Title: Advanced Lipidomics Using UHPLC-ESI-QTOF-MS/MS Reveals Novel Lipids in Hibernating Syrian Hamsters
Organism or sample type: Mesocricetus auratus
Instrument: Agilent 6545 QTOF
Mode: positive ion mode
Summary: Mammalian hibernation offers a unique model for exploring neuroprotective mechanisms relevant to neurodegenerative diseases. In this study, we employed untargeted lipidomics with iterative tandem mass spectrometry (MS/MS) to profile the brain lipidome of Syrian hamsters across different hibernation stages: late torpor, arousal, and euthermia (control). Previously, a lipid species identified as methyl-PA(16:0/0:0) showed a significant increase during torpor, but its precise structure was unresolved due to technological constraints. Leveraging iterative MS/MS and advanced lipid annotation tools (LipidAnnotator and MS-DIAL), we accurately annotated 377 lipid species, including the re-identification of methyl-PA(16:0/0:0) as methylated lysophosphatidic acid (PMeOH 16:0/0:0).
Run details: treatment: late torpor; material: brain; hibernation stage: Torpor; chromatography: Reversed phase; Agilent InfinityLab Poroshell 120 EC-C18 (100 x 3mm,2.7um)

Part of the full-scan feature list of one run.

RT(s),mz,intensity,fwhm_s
201,489.297,1.1e3,4
201,888.543,1.0e3,28
201,666.397,1.0e3,10
202,397.353,5.1e3,6
202,385.358,4.4e3,5
202,566.381,4.2e3,5
202,295.274,3.2e3,6
202,339.300,2.2e3,4
202,504.308,1.5e3,5
202,348.288,1.4e3,4
202,473.324,1.4e3,15
202,596.392,1.4e3,5
202,349.285,1.1e3,4
202,545.420,9.9e2,34
202,660.388,9.3e2,7
202,112.112,8.0e2,54
202,898.510,8.0e2,63
202,590.381,7.9e2,9
203,834.584,4.6e3,26
203,818.589,3.5e3,9
203,728.449,1.9e3,4
203,662.410,1.5e3,10
203,476.358,1.4e3,5
203,481.314,1.3e3,10
203,626.402,1.1e3,4
203,888.521,1.1e3,56
203,585.410,9.0e2,13
203,572.371,8.4e2,8
203,517.386,8.4e2,12
203,381.336,7.6e2,12
204,353.267,4.6e3,5
204,661.419,2.3e3,5
204,454.388,2.2e3,6
204,370.295,1.4e3,5
204,676.418,1.2e3,14
204,872.549,1.1e3,35
204,712.487,8.7e2,7
204,367.270,7.8e2,74
204,440.384,7.7e2,32
205,445.120,1.5e3,4
205,796.533,1.4e3,9
205,328.320,1.3e3,5
205,680.459,1.2e3,8
205,314.305,1.1e3,5
205,456.286,1.0e3,268
205,374.327,8.9e2,10
205,836.511,7.4e2,13
206,860.528,3.0e3,7
206,554.344,2.1e3,4
206,620.355,2.0e3,6
206,592.362,1.2e3,7
206,588.329,1.1e3,6
206,365.279,9.6e2,4
206,435.374,9.1e2,9
206,803.551,8.4e2,17
206,821.543,8.1e2,7
206,765.546,7.8e2,22
206,819.544,7.5e2,6
207,392.327,4.8e3,7
207,618.377,3.6e3,5
207,742.465,3.3e3,5
207,286.274,3.0e3,5
207,700.454,2.9e3,5
207,604.361,2.9e3,6
207,636.387,1.6e3,9
207,780.537,1.5e3,73
207,377.266,1.5e3,6
207,350.326,1.4e3,116
207,716.414,1.3e3,7
207,776.543,1.2e3,7
207,350.304,1.2e3,5
207,676.380,1.0e3,4
207,336.311,9.1e2,20
207,494.402,8.6e2,17
207,793.538,8.3e2,16
207,654.399,8.3e2,5
207,638.367,8.2e2,4
208,816.574,3.9e3,10
208,686.402,2.5e3,5
208,344.315,2.2e3,5
208,628.356,1.7e3,4
208,650.404,1.6e3,6
208,863.545,1.2e3,36
208,379.282,1.1e3,14
208,409.367,1.0e3,4
208,656.351,7.6e2,4
209,455.337,5.8e3,5
209,562.349,4.8e3,6
209,620.402,4.3e3,6
209,552.303,4.0e3,5
209,602.343,2.5e3,6
209,377.329,1.6e3,89
209,648.423,1.4e3,6
209,615.487,1.0e3,58
209,634.307,9.2e2,4
209,906.561,7.7e2,36
209,818.485,7.6e2,5
209,471.383,7.4e2,13
210,584.473,2.3e3,143
210,397.343,2.1e3,6
210,339.290,2.0e3,6
210,688.419,1.1e3,12
210,706.467,8.0e2,5
211,842.519,2.1e3,9
211,823.552,1.3e3,45
211,702.433,1.2e3,6
211,435.377,1.1e3,22
211,716.546,9.4e2,68
212,675.435,5.4e3,5
212,832.567,3.1e3,24
212,325.285,3.0e3,5
212,700.419,2.8e3,5
212,411.311,2.0e3,7
212,435.266,2.0e3,58
212,617.382,2.0e3,4
212,702.467,1.1e3,7
212,446.347,1.1e3,7
212,762.525,1.1e3,4
212,856.560,1.0e3,6
212,557.416,9.9e2,64
212,397.300,9.7e2,5
212,450.341,8.6e2,9
212,400.341,8.3e2,20
213,691.529,4.5e3,4
213,749.476,2.7e3,5
213,327.301,2.6e3,8
213,683.543,2.4e3,5
213,429.253,2.1e3,4
213,385.350,2.1e3,15
213,239.237,2.0e3,4
213,608.291,1.7e3,5
213,464.313,1.6e3,5
213,333.296,1.5e3,4
213,886.537,1.1e3,70
213,519.399,9.9e2,6
213,541.390,9.3e2,7
213,770.535,9.0e2,8
213,846.618,7.9e2,22
213,904.539,7.6e2,22
214,369.240,3.3e3,7
214,726.603,2.3e3,5
215,636.423,3.2e3,6
215,890.570,1.0e3,38
215,812.504,9.1e2,8
216,644.393,1.1e3,10
216,665.457,9.7e2,16
216,130.086,8.7e2,42
216,904.553,7.7e2,20
217,650.439,3.8e3,11
217,388.394,3.2e3,96
217,283.274,1.9e3,4
217,196.181,8.6e2,53
217,870.512,8.5e2,6
217,815.520,8.3e2,9
218,689.453,1.9e3,5
218,688.454,1.9e3,4
218,536.335,1.2e3,4
218,312.362,1.1e3,117
218,732.489,1.0e3,7
218,610.372,8.5e2,10
218,135.044,8.4e2,29
219,530.322,3.0e3,6
219,497.424,1.4e3,92
219,795.547,9.6e2,13
219,862.614,9.4e2,40
219,802.521,8.0e2,26
220,433.364,4.4e3,5
220,788.542,3.6e3,6
220,375.313,1.6e3,4
220,776.546,1.3e3,53
220,369.315,9.2e2,5
220,624.386,8.7e2,7
220,856.548,8.4e2,10
220,230.957,7.7e2,24
221,594.376,4.5e3,5
221,433.331,2.8e3,7
221,387.325,1.9e3,5
221,471.288,1.6e3,5
221,487.338,9.3e2,5
221,513.390,9.2e2,18
221,501.386,8.5e2,51
221,485.394,8.4e2,44
222,608.391,4.3e3,9
222,379.283,2.1e3,5
222,590.389,1.7e3,6
222,607.429,1.7e3,6
222,707.469,9.1e2,8
222,630.374,8.7e2,7
222,649.423,8.4e2,17
222,854.540,7.9e2,28
222,868.531,7.6e2,10
223,534.355,1.8e3,6
223,532.339,1.7e3,5
223,550.350,1.5e3,7
223,242.212,1.5e3,4
223,221.174,1.3e3,5
223,817.533,7.8e2,14
224,226.180,4.5e3,5
224,193.159,3.8e3,5
224,175.148,3.8e3,4
224,227.212,3.5e3,4
224,211.169,3.5e3,4
224,424.283,3.2e3,4
224,270.243,2.4e3,4
224,109.102,2.2e3,4
224,646.408,1.9e3,5
224,250.178,1.9e3,4
224,654.372,1.5e3,7
224,820.533,1.5e3,45
224,339.299,1.5e3,6
224,209.154,1.2e3,4
224,244.190,1.1e3,4
224,266.173,9.6e2,4
224,473.395,9.3e2,5
225,371.101,2.3e3,4
225,391.349,1.6e3,95
225,309.290,1.2e3,4
225,409.372,1.0e3,84
226,564.364,2.0e3,9
226,774.528,1.3e3,27
226,870.511,1.0e3,33
226,379.291,9.8e2,4
226,814.518,8.4e2,26
226,805.540,8.1e2,11
226,843.548,7.4e2,10
227,452.394,4.8e3,122
227,327.300,1.8e3,6
227,381.310,1.7e3,6
227,604.407,9.7e2,6
227,794.528,7.7e2,6
227,746.502,7.5e2,6
228,389.397,1.2e3,76
229,162.113,8.8e2,62
230,804.537,1.7e3,79
230,836.537,1.1e3,25
230,633.447,7.4e2,8
231,477.405,4.6e3,4
231,310.310,2.8e3,6
231,441.334,2.5e3,6
231,419.352,2.5e3,5
231,350.303,1.5e3,6
231,679.473,1.4e3,16
231,489.369,1.1e3,6
231,403.319,8.4e2,4
231,365.321,8.4e2,4
231,461.371,8.4e2,7
231,818.515,7.9e2,12
231,756.444,7.6e2,4
232,828.533,3.4e3,16
232,433.331,2.3e3,6
232,539.404,1.8e3,8
232,532.366,1.5e3,4
232,668.389,1.5e3,5
232,891.576,1.2e3,28
232,762.525,1.2e3,18
232,284.295,8.2e2,9
233,399.324,3.6e3,8
233,408.368,3.2e3,124
233,549.425,2.1e3,5
233,575.422,1.7e3,4
233,906.569,1.6e3,32
233,439.319,1.6e3,5
233,581.397,1.4e3,4
233,400.333,1.3e3,8
233,388.321,1.2e3,14
233,178.124,1.1e3,38
233,573.411,1.0e3,10
233,761.515,1.0e3,8
233,866.531,8.3e2,34
234,488.311,2.4e3,5
234,580.397,1.4e3,5
234,510.295,1.4e3,4
234,715.469,1.2e3,8
234,542.424,7.6e2,17
234,488.399,7.6e2,12
235,846.544,3.8e3,23
235,888.557,2.2e3,11
235,109.101,1.4e3,8
235,270.243,1.3e3,4
235,594.411,1.3e3,5
235,208.170,1.2e3,4
235,415.321,1.1e3,9
235,398.364,1.1e3,4
235,900.522,1.0e3,76
235,852.521,8.3e2,6
235,896.556,7.6e2,8
235,810.493,7.6e2,17
236,226.180,4.1e3,6
236,198.185,3.0e3,6
236,193.159,2.3e3,4
236,882.616,2.3e3,7
236,175.148,2.3e3,4
236,424.283,2.2e3,4
236,211.169,2.1e3,4
236,250.178,2.0e3,4
236,221.175,1.8e3,4
236,181.160,1.5e3,4
236,209.155,1.3e3,4
236,405.368,1.2e3,90
236,850.535,1.0e3,38
236,427.383,9.3e2,9
236,251.184,9.0e2,23
236,868.525,8.8e2,83
237,367.280,2.6e3,5
237,426.372,2.0e3,12
237,364.342,1.2e3,81
237,786.491,1.1e3,4
237,882.517,9.9e2,63
238,876.591,1.4e3,43
238,854.550,1.4e3,16
238,840.557,1.2e3,59
238,670.573,1.1e3,19
238,632.440,1.1e3,11
238,148.954,9.1e2,71
238,692.485,7.4e2,15
239,866.621,4.0e3,5
239,786.527,3.7e3,6
239,872.559,2.6e3,20
239,815.558,2.0e3,14
239,850.626,2.0e3,5
239,489.400,1.9e3,4
239,714.469,1.5e3,6
239,538.350,1.4e3,4
239,833.565,1.2e3,19
239,844.591,1.2e3,4
239,575.462,1.1e3,10
239,427.388,1.0e3,89
239,112.112,9.7e2,42
239,854.517,9.4e2,16
239,896.562,8.9e2,24
239,528.437,8.7e2,27
239,631.453,8.5e2,5
239,757.554,8.4e2,50
239,857.533,8.0e2,7
239,285.335,7.5e2,97
240,587.427,5.8e3,5
240,601.439,1.8e3,8
240,546.400,1.7e3,5
240,797.549,1.4e3,8
240,172.115,1.2e3,117
240,654.576,1.1e3,15
240,454.398,9.2e2,25
240,435.378,8.9e2,96
240,866.523,8.4e2,19
240,795.548,8.4e2,12
241,328.321,5.6e3,5
241,297.290,5.3e3,5
241,417.336,4.2e3,6
241,387.370,4.0e3,4
241,475.339,3.6e3,5
241,616.397,2.4e3,7
241,760.512,1.9e3,7
241,386.377,1.8e3,6
241,479.386,1.8e3,9
241,778.522,1.3e3,24
241,551.355,1.3e3,4
241,351.298,1.1e3,4
241,857.570,1.0e3,7
241,400.338,9.3e2,10
242,553.421,4.4e3,6
242,493.401,4.0e3,5
242,589.452,3.3e3,6
242,890.572,1.9e3,25
242,671.569,1.6e3,4
242,587.462,1.5e3,12
242,395.356,1.3e3,63
242,499.373,1.0e3,8
242,525.426,9.2e2,36
242,855.545,8.0e2,7
243,341.315,3.6e3,4
243,812.540,3.3e3,12
243,837.602,1.1e3,12
243,811.529,9.9e2,10
243,716.487,9.7e2,4
243,852.500,9.1e2,12
243,611.426,8.3e2,8
243,585.447,7.9e2,29
243,681.494,7.9e2,21
243,355.368,7.4e2,81
244,431.363,2.5e3,5
244,429.372,2.0e3,23
244,552.402,1.4e3,5
244,788.506,1.3e3,6
245,672.424,1.7e3,4
245,826.524,1.0e3,11
245,456.405,1.0e3,4
245,333.299,7.5e2,6
246,455.335,3.2e3,5
246,415.343,1.3e3,4
246,450.377,1.2e3,5
246,543.437,1.2e3,25
246,545.417,8.1e2,16
246,273.185,7.6e2,36
247,568.191,3.0e3,4
247,849.532,1.3e3,23
247,794.499,1.2e3,31
247,449.394,8.6e2,90
247,859.573,7.9e2,8
248,510.355,4.7e3,5
248,594.412,2.3e3,4
